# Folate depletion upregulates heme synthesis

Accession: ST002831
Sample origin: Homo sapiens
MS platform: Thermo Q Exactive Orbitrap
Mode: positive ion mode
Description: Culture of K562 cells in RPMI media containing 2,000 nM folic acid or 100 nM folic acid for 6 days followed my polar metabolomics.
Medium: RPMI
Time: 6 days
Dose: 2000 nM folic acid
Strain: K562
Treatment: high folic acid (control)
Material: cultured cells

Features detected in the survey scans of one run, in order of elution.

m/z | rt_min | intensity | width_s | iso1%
359.002 | 8.34 | 1.2e5 | 17 | -
318.027 | 8.34 | 1.1e5 | 13 | -
424.102 | 8.38 | 1.5e6 | 13 | 14
231.098 | 8.38 | 9.5e5 | 28 | -
181.009 | 8.38 | 4.9e5 | 21 | -
122.027 | 8.38 | 4.9e5 | 13 | -
235.093 | 8.38 | 4.8e5 | 17 | -
269.077 | 8.38 | 3.7e5 | 19 | -
241.046 | 8.38 | 2.7e5 | 13 | -
174.992 | 8.38 | 2.2e5 | 21 | -
157.061 | 8.38 | 2.0e5 | 17 | -
347.109 | 8.38 | 1.5e5 | 17 | -
373.088 | 8.38 | 1.3e5 | 13 | -
320.098 | 8.38 | 1.2e5 | 11 | -
243.011 | 8.41 | 1.6e6 | 11 | -
284.077 | 8.41 | 1.1e6 | 15 | -
325.031 | 8.41 | 7.5e5 | 13 | -
147.077 | 8.41 | 3.6e5 | 15 | -
313.067 | 8.41 | 3.1e5 | 19 | -
324.035 | 8.41 | 2.2e5 | 17 | -
100.039 | 8.41 | 1.5e5 | 67 | -
319.114 | 8.41 | 1.4e5 | 28 | -
401.119 | 8.41 | 1.3e5 | 13 | -
308.091 | 8.45 | 1.4e6 | 17 | 14
353.059 | 8.45 | 1.4e6 | 11 | -
277.103 | 8.45 | 1.1e6 | 11 | -
263.074 | 8.45 | 9.7e5 | 11 | -
322.106 | 8.45 | 7.8e5 | 11 | -
350.101 | 8.45 | 7.1e5 | 9 | 36
130.050 | 8.45 | 6.4e5 | 24 | -
192.087 | 8.45 | 6.1e5 | 13 | -
234.097 | 8.45 | 5.0e5 | 17 | -
194.066 | 8.45 | 4.3e5 | 17 | -
236.113 | 8.45 | 4.0e5 | 13 | -
247.140 | 8.45 | 3.9e5 | 13 | -
256.093 | 8.45 | 3.9e5 | 19 | -
214.035 | 8.45 | 3.6e5 | 21 | -
189.051 | 8.45 | 3.5e5 | 15 | -
215.067 | 8.45 | 3.5e5 | 26 | -
312.083 | 8.45 | 3.4e5 | 15 | -
263.057 | 8.45 | 3.0e5 | 19 | -
207.098 | 8.45 | 2.7e5 | 32 | -
194.045 | 8.45 | 2.3e5 | 17 | -
239.066 | 8.45 | 2.2e5 | 26 | -
283.092 | 8.45 | 2.2e5 | 17 | -
241.082 | 8.45 | 2.1e5 | 32 | -
166.050 | 8.45 | 1.8e5 | 15 | -
395.123 | 8.45 | 1.8e5 | 11 | -
280.072 | 8.45 | 1.8e5 | 19 | -
474.257 | 8.45 | 1.7e5 | 9 | -
174.088 | 8.45 | 1.7e5 | 11 | -
357.093 | 8.45 | 1.6e5 | 21 | -
205.082 | 8.45 | 1.5e5 | 15 | -
375.104 | 8.45 | 1.4e5 | 17 | -
252.997 | 8.45 | 1.3e5 | 15 | -
252.050 | 8.45 | 1.2e5 | 11 | -
333.129 | 8.45 | 1.1e5 | 9 | -
227.055 | 8.48 | 1.5e6 | 17 | -
172.024 | 8.48 | 1.4e6 | 17 | -
220.082 | 8.48 | 1.4e6 | 17 | -
239.139 | 8.48 | 1.4e6 | 43 | -
397.146 | 8.48 | 1.3e6 | 9 | -
401.215 | 8.48 | 1.1e6 | 24 | 23
201.087 | 8.48 | 1.0e6 | 60 | -
277.055 | 8.48 | 9.9e5 | 11 | -
281.068 | 8.48 | 9.1e5 | 19 | -
491.145 | 8.48 | 8.5e5 | 11 | -
275.135 | 8.48 | 8.1e5 | 19 | -
258.061 | 8.48 | 7.5e5 | 13 | -
287.087 | 8.48 | 7.3e5 | 26 | -
173.056 | 8.48 | 7.1e5 | 47 | -
225.040 | 8.48 | 7.0e5 | 13 | -
202.071 | 8.48 | 7.0e5 | 13 | -
326.125 | 8.48 | 6.9e5 | 11 | -
176.056 | 8.48 | 6.6e5 | 13 | -
314.086 | 8.48 | 6.3e5 | 11 | -
231.061 | 8.48 | 6.1e5 | 21 | -
166.071 | 8.48 | 6.0e5 | 24 | -
190.071 | 8.48 | 5.5e5 | 26 | -
209.045 | 8.48 | 5.5e5 | 17 | -
218.066 | 8.48 | 5.1e5 | 15 | -
259.093 | 8.48 | 4.9e5 | 32 | -
172.061 | 8.48 | 4.9e5 | 32 | -
231.050 | 8.48 | 4.9e5 | 13 | -
194.085 | 8.48 | 4.9e5 | 121 | -
158.045 | 8.48 | 4.7e5 | 15 | -
171.040 | 8.48 | 4.6e5 | 26 | -
191.067 | 8.48 | 4.4e5 | 26 | -
257.066 | 8.48 | 4.3e5 | 13 | -
250.056 | 8.48 | 4.2e5 | 13 | -
261.072 | 8.48 | 4.0e5 | 15 | -
218.030 | 8.48 | 3.7e5 | 13 | -
246.061 | 8.48 | 3.6e5 | 15 | -
360.140 | 8.48 | 3.6e5 | 13 | -
256.045 | 8.48 | 3.5e5 | 15 | -
286.056 | 8.48 | 3.4e5 | 17 | -
140.034 | 8.48 | 3.4e5 | 13 | -
242.030 | 8.48 | 3.3e5 | 15 | -
262.092 | 8.48 | 3.2e5 | 19 | -
346.125 | 8.48 | 3.1e5 | 13 | -
398.093 | 8.48 | 3.1e5 | 15 | -
294.082 | 8.48 | 3.0e5 | 15 | -
270.061 | 8.48 | 2.8e5 | 24 | -
146.045 | 8.48 | 2.8e5 | 21 | -
263.000 | 8.48 | 2.8e5 | 9 | -
291.082 | 8.48 | 2.8e5 | 28 | -
230.114 | 8.48 | 2.7e5 | 17 | -
213.040 | 8.48 | 2.6e5 | 13 | -
266.087 | 8.48 | 2.6e5 | 24 | -
274.056 | 8.48 | 2.6e5 | 26 | -
273.072 | 8.48 | 2.5e5 | 32 | -
161.056 | 8.48 | 2.5e5 | 9 | -
256.082 | 8.48 | 2.4e5 | 13 | -
362.072 | 8.48 | 2.3e5 | 17 | -
195.029 | 8.48 | 2.3e5 | 11 | -
285.072 | 8.48 | 2.3e5 | 19 | -
282.082 | 8.48 | 2.2e5 | 9 | -
301.056 | 8.48 | 2.2e5 | 11 | -
272.077 | 8.48 | 2.1e5 | 30 | -
255.061 | 8.48 | 2.1e5 | 28 | -
306.082 | 8.48 | 2.1e5 | 24 | -
151.039 | 8.48 | 2.1e5 | 13 | -
206.049 | 8.48 | 2.1e5 | 9 | -
396.144 | 8.48 | 2.1e5 | 9 | -
284.040 | 8.48 | 2.1e5 | 11 | -
168.029 | 8.48 | 2.0e5 | 9 | -
227.067 | 8.48 | 2.0e5 | 32 | -
213.051 | 8.48 | 2.0e5 | 13 | -
187.035 | 8.48 | 2.0e5 | 13 | -
291.071 | 8.48 | 1.9e5 | 17 | -
201.040 | 8.48 | 1.9e5 | 9 | -
154.014 | 8.48 | 1.8e5 | 13 | -
210.040 | 8.48 | 1.8e5 | 9 | -
263.087 | 8.48 | 1.8e5 | 28 | -
384.114 | 8.48 | 1.7e5 | 9 | -
260.124 | 8.48 | 1.7e5 | 9 | -
289.103 | 8.48 | 1.7e5 | 39 | -
272.039 | 8.48 | 1.7e5 | 21 | -
293.098 | 8.48 | 1.6e5 | 30 | -
221.066 | 8.48 | 1.5e5 | 9 | -
125.071 | 8.48 | 1.5e5 | 17 | -
242.077 | 8.48 | 1.4e5 | 21 | -
513.125 | 8.48 | 1.4e5 | 9 | -
244.045 | 8.48 | 1.4e5 | 13 | -
330.081 | 8.48 | 1.3e5 | 28 | -
349.088 | 8.48 | 1.2e5 | 15 | -
186.088 | 8.48 | 1.2e5 | 11 | -
171.029 | 8.48 | 1.2e5 | 11 | -
298.056 | 8.52 | 1.4e6 | 17 | 13
234.061 | 8.52 | 1.0e6 | 13 | 27
238.092 | 8.52 | 9.3e5 | 15 | -
119.034 | 8.52 | 8.2e5 | 13 | -
316.066 | 8.52 | 8.0e5 | 15 | -
233.077 | 8.52 | 7.4e5 | 15 | -
257.049 | 8.52 | 7.2e5 | 11 | -
182.045 | 8.52 | 7.2e5 | 19 | -
167.034 | 8.52 | 6.8e5 | 15 | -
156.029 | 8.52 | 6.2e5 | 13 | -
223.081 | 8.52 | 5.6e5 | 11 | -
236.077 | 8.52 | 3.7e5 | 15 | -
174.040 | 8.52 | 3.5e5 | 11 | -
187.060 | 8.52 | 3.1e5 | 11 | -
336.022 | 8.52 | 3.0e5 | 9 | -
206.066 | 8.52 | 3.0e5 | 15 | -
338.342 | 8.52 | 2.9e5 | 15 | -
169.050 | 8.52 | 2.9e5 | 13 | -
183.077 | 8.52 | 2.8e5 | 39 | -
91.039 | 8.52 | 2.3e5 | 9 | -
144.029 | 8.52 | 2.3e5 | 13 | -
259.044 | 8.52 | 2.2e5 | 13 | -
183.029 | 8.52 | 2.2e5 | 13 | -
162.040 | 8.52 | 2.1e5 | 11 | -
304.066 | 8.52 | 1.7e5 | 11 | -
153.066 | 8.52 | 1.4e5 | 15 | -
209.056 | 8.52 | 1.2e5 | 11 | -
717.061 | 8.55 | 1.6e6 | 15 | -
336.053 | 8.55 | 1.6e6 | 15 | -
179.041 | 8.55 | 1.0e6 | 13 | -
342.044 | 8.55 | 1.0e6 | 13 | -
230.066 | 8.55 | 7.8e5 | 17 | -
283.050 | 8.55 | 6.4e5 | 13 | -
450.048 | 8.55 | 5.2e5 | 13 | -
192.051 | 8.55 | 4.5e5 | 11 | -
395.048 | 8.55 | 4.1e5 | 13 | -
389.057 | 8.55 | 3.9e5 | 13 | -
495.063 | 8.55 | 3.9e5 | 13 | -
344.041 | 8.55 | 2.8e5 | 9 | -
202.035 | 8.55 | 2.8e5 | 15 | -
161.096 | 8.55 | 2.0e5 | 24 | -
164.092 | 8.55 | 1.9e5 | 13 | -
289.041 | 8.55 | 1.9e5 | 9 | -
124.039 | 8.55 | 1.8e5 | 15 | -
139.039 | 8.55 | 1.6e5 | 13 | -
200.165 | 8.55 | 1.5e5 | 15 | -
663.454 | 8.55 | 1.4e5 | 9 | -
121.029 | 8.55 | 1.4e5 | 9 | -
709.073 | 8.59 | 1.4e6 | 15 | -
499.058 | 8.59 | 1.4e6 | 15 | -
97.029 | 8.59 | 1.3e6 | 9 | -
448.051 | 8.59 | 1.2e6 | 13 | -
501.055 | 8.59 | 1.1e6 | 15 | -
497.061 | 8.59 | 1.1e6 | 13 | -
285.047 | 8.59 | 1.0e6 | 15 | -
177.044 | 8.59 | 9.8e5 | 13 | -
210.061 | 8.59 | 9.0e5 | 11 | -
144.066 | 8.59 | 8.2e5 | 13 | -
391.054 | 8.59 | 8.1e5 | 13 | -
393.051 | 8.59 | 8.0e5 | 13 | -
442.060 | 8.59 | 7.2e5 | 13 | -
719.058 | 8.59 | 6.7e5 | 15 | -
109.029 | 8.59 | 6.5e5 | 11 | -
287.045 | 8.59 | 6.0e5 | 13 | -
503.052 | 8.59 | 5.2e5 | 15 | -
341.124 | 8.59 | 5.0e5 | 11 | -
257.077 | 8.59 | 3.4e5 | 24 | -
707.076 | 8.59 | 3.3e5 | 13 | -
181.038 | 8.59 | 3.0e5 | 13 | -
199.024 | 8.59 | 2.8e5 | 15 | -
605.063 | 8.59 | 2.6e5 | 9 | -
185.045 | 8.59 | 2.3e5 | 11 | -
232.044 | 8.59 | 2.1e5 | 13 | -
721.056 | 8.59 | 2.0e5 | 11 | -
224.055 | 8.59 | 2.0e5 | 36 | -
99.044 | 8.59 | 1.9e5 | 9 | -
318.046 | 8.59 | 1.8e5 | 9 | -
353.082 | 8.59 | 1.7e5 | 9 | -
660.063 | 8.59 | 1.6e5 | 11 | -
163.060 | 8.63 | 1.5e6 | 11 | -
110.072 | 8.63 | 1.3e6 | 9 | -
292.103 | 8.63 | 8.4e5 | 13 | -
302.071 | 8.63 | 7.2e5 | 9 | -
162.051 | 8.63 | 5.2e5 | 9 | -
357.114 | 8.63 | 4.9e5 | 11 | -
145.025 | 8.63 | 4.9e5 | 9 | -
297.070 | 8.63 | 3.1e5 | 17 | -
198.088 | 8.63 | 2.2e5 | 9 | -
119.086 | 8.63 | 1.2e5 | 11 | -
310.113 | 8.66 | 1.5e6 | 11 | -
375.199 | 8.66 | 1.3e6 | 13 | -
402.094 | 8.66 | 1.2e6 | 9 | -
332.147 | 8.66 | 1.1e6 | 11 | -
125.076 | 8.66 | 8.2e5 | 15 | -
72.081 | 8.66 | 3.6e5 | 9 | -
401.137 | 8.70 | 1.1e6 | 9 | -
447.163 | 8.70 | 7.8e5 | 24 | -
84.044 | 8.70 | 3.4e5 | 15 | -
176.092 | 8.70 | 3.2e5 | 9 | -
89.107 | 8.70 | 1.7e5 | 9 | -
251.124 | 8.73 | 1.4e6 | 19 | -
86.096 | 8.73 | 8.3e5 | 9 | -
248.130 | 8.73 | 4.3e5 | 9 | -
296.066 | 8.77 | 1.6e6 | 17 | -
666.133 | 8.77 | 1.4e6 | 13 | -
228.050 | 8.77 | 5.2e5 | 21 | -
285.110 | 8.77 | 5.1e5 | 9 | -
261.605 | 8.80 | 1.4e6 | 11 | -
98.984 | 8.80 | 1.3e6 | 15 | -
166.063 | 8.80 | 9.1e5 | 13 | -
389.180 | 8.84 | 1.4e6 | 11 | -
523.199 | 8.84 | 7.1e5 | 13 | -
240.100 | 8.84 | 5.8e5 | 15 | -
361.088 | 8.88 | 1.4e6 | 19 | -
258.158 | 8.88 | 1.1e6 | 11 | -
445.163 | 8.88 | 1.1e6 | 24 | -
768.121 | 8.88 | 8.4e5 | 17 | -
198.124 | 8.88 | 7.1e5 | 13 | -
405.210 | 8.88 | 4.0e5 | 11 | -
159.077 | 8.88 | 3.9e5 | 15 | -
221.019 | 8.88 | 3.6e5 | 11 | -
386.168 | 8.91 | 1.4e6 | 11 | -
201.051 | 8.91 | 8.0e5 | 13 | -
143.045 | 8.91 | 6.9e5 | 11 | -
277.103 | 8.91 | 6.2e5 | 17 | -
130.063 | 8.98 | 1.2e6 | 13 | -
129.070 | 8.98 | 8.6e5 | 9 | -
239.139 | 8.98 | 6.5e5 | 22 | -
129.072 | 8.98 | 3.7e5 | 9 | -
169.025 | 8.98 | 3.6e5 | 11 | -
186.106 | 8.98 | 2.5e5 | 11 | -
172.133 | 8.98 | 2.4e5 | 17 | -
230.186 | 9.02 | 1.1e6 | 13 | -
342.073 | 9.02 | 8.3e5 | 9 | -
243.098 | 9.02 | 6.6e5 | 19 | -
380.082 | 9.02 | 5.3e5 | 11 | -
386.147 | 9.02 | 5.1e5 | 11 | -
155.045 | 9.02 | 4.0e5 | 11 | -
761.587 | 9.02 | 3.4e5 | 11 | -
157.074 | 9.02 | 2.9e5 | 9 | -
222.097 | 9.02 | 2.8e5 | 9 | -
128.034 | 9.02 | 1.8e5 | 11 | -
198.097 | 9.05 | 8.3e5 | 15 | -
349.118 | 9.05 | 8.3e5 | 15 | -
377.203 | 9.05 | 5.5e5 | 11 | -
219.098 | 9.05 | 4.8e5 | 19 | -
116.071 | 9.05 | 4.6e5 | 15 | -
190.108 | 9.05 | 4.4e5 | 45 | -
184.108 | 9.05 | 4.0e5 | 24 | -
72.081 | 9.05 | 3.6e5 | 11 | -
214.091 | 9.05 | 3.5e5 | 15 | -
259.092 | 9.05 | 3.3e5 | 9 | -
302.071 | 9.05 | 3.3e5 | 11 | -
228.196 | 9.05 | 3.0e5 | 17 | -
119.045 | 9.05 | 2.8e5 | 11 | -
191.049 | 9.05 | 2.6e5 | 11 | -
97.028 | 9.05 | 2.6e5 | 9 | -
177.128 | 9.05 | 2.4e5 | 13 | -
244.166 | 9.05 | 2.3e5 | 9 | -
89.107 | 9.05 | 2.3e5 | 9 | -
142.087 | 9.05 | 2.2e5 | 11 | -
149.023 | 9.09 | 4.4e5 | 34 | -
179.049 | 9.09 | 1.6e5 | 9 | -
338.342 | 9.09 | 1.4e5 | 9 | -
686.098 | 9.13 | 1.6e6 | 19 | 38
73.790 | 9.13 | 1.5e6 | 13 | -
73.789 | 9.13 | 9.3e5 | 15 | -
232.083 | 9.13 | 3.6e5 | 13 | -
188.176 | 9.13 | 3.5e5 | 19 | -
73.902 | 9.13 | 3.1e5 | 11 | -
272.172 | 9.13 | 1.8e5 | 9 | -
235.634 | 9.16 | 9.2e5 | 17 | -
130.089 | 9.16 | 8.9e5 | 19 | -
130.009 | 9.16 | 7.6e5 | 6 | -
128.082 | 9.16 | 2.8e5 | 9 | -
299.088 | 9.16 | 2.7e5 | 13 | -
457.158 | 9.16 | 2.7e5 | 15 | -
147.124 | 9.20 | 1.0e6 | 17 | -
147.084 | 9.20 | 9.8e5 | 19 | -
383.094 | 9.20 | 5.8e5 | 15 | -
130.039 | 9.20 | 4.4e5 | 17 | -
112.039 | 9.20 | 3.9e5 | 19 | -
85.052 | 9.20 | 3.7e5 | 11 | -
470.261 | 9.20 | 3.1e5 | 11 | -
170.062 | 9.20 | 2.6e5 | 15 | -
73.901 | 9.20 | 1.9e5 | 13 | -
147.029 | 9.23 | 1.2e6 | 11 | -
151.048 | 9.23 | 1.1e6 | 17 | -
149.083 | 9.23 | 5.7e5 | 17 | -
147.056 | 9.23 | 5.6e5 | 11 | -
152.032 | 9.23 | 5.5e5 | 15 | -
331.093 | 9.23 | 4.3e5 | 11 | -
85.029 | 9.23 | 3.3e5 | 19 | -
185.033 | 9.23 | 2.2e5 | 17 | -
147.087 | 9.27 | 9.2e5 | 9 | -
191.041 | 9.27 | 6.4e5 | 11 | -
477.162 | 9.27 | 3.6e5 | 9 | -
174.088 | 9.27 | 3.5e5 | 13 | -
249.108 | 9.31 | 1.4e6 | 24 | -
147.062 | 9.31 | 3.0e5 | 6 | -
147.059 | 9.31 | 2.9e5 | 11 | -
130.035 | 9.31 | 2.8e5 | 9 | -
258.061 | 9.31 | 1.9e5 | 11 | -
104.071 | 9.34 | 9.6e5 | 6 | -
473.120 | 9.34 | 6.5e5 | 15 | -
251.070 | 9.34 | 4.9e5 | 11 | -
170.097 | 9.34 | 3.6e5 | 41 | -
74.024 | 9.34 | 3.5e5 | 11 | -
130.068 | 9.34 | 3.0e5 | 6 | -
170.045 | 9.34 | 2.9e5 | 15 | -
172.061 | 9.34 | 2.4e5 | 11 | -
201.087 | 9.34 | 2.1e5 | 15 | -
157.061 | 9.34 | 2.1e5 | 11 | -
155.043 | 9.38 | 1.3e6 | 9 | -
190.071 | 9.38 | 8.9e5 | 11 | -
86.060 | 9.38 | 7.5e5 | 9 | -
177.025 | 9.38 | 3.9e5 | 9 | -
88.039 | 9.38 | 3.5e5 | 9 | -
233.077 | 9.38 | 3.2e5 | 13 | -
199.181 | 9.38 | 2.7e5 | 34 | -
134.058 | 9.38 | 1.9e5 | 9 | -
144.983 | 9.38 | 1.7e5 | 9 | -
277.103 | 9.41 | 6.9e5 | 13 | -
412.138 | 9.41 | 4.8e5 | 11 | -
176.103 | 9.41 | 4.6e5 | 11 | -
352.055 | 9.41 | 3.4e5 | 11 | -
228.196 | 9.41 | 3.4e5 | 21 | -
277.199 | 9.41 | 3.3e5 | 23 | -
228.051 | 9.41 | 3.0e5 | 15 | -
268.103 | 9.41 | 2.7e5 | 13 | -
269.077 | 9.41 | 2.4e5 | 9 | -
72.045 | 9.41 | 2.2e5 | 9 | -
249.185 | 9.41 | 2.0e5 | 15 | -
186.160 | 9.41 | 1.6e5 | 15 | -
238.092 | 9.41 | 1.4e5 | 9 | -
420.319 | 9.41 | 1.4e5 | 9 | -
198.089 | 9.41 | 1.1e5 | 9 | -
308.107 | 9.45 | 1.5e6 | 13 | -
346.047 | 9.45 | 1.2e6 | 17 | -
162.088 | 9.45 | 5.8e5 | 13 | -
306.082 | 9.45 | 5.3e5 | 17 | -
299.124 | 9.45 | 4.9e5 | 13 | -
659.139 | 9.45 | 4.7e5 | 13 | -
653.122 | 9.45 | 3.9e5 | 11 | -
361.172 | 9.45 | 3.2e5 | 13 | -
186.040 | 9.45 | 2.6e5 | 19 | -
272.088 | 9.45 | 1.9e5 | 8 | -
348.045 | 9.45 | 1.9e5 | 9 | -
229.046 | 9.45 | 1.9e5 | 9 | -
263.088 | 9.45 | 1.6e5 | 9 | -
200.165 | 9.45 | 1.1e5 | 11 | -
308.054 | 9.47 | 1.0e6 | 6 | -
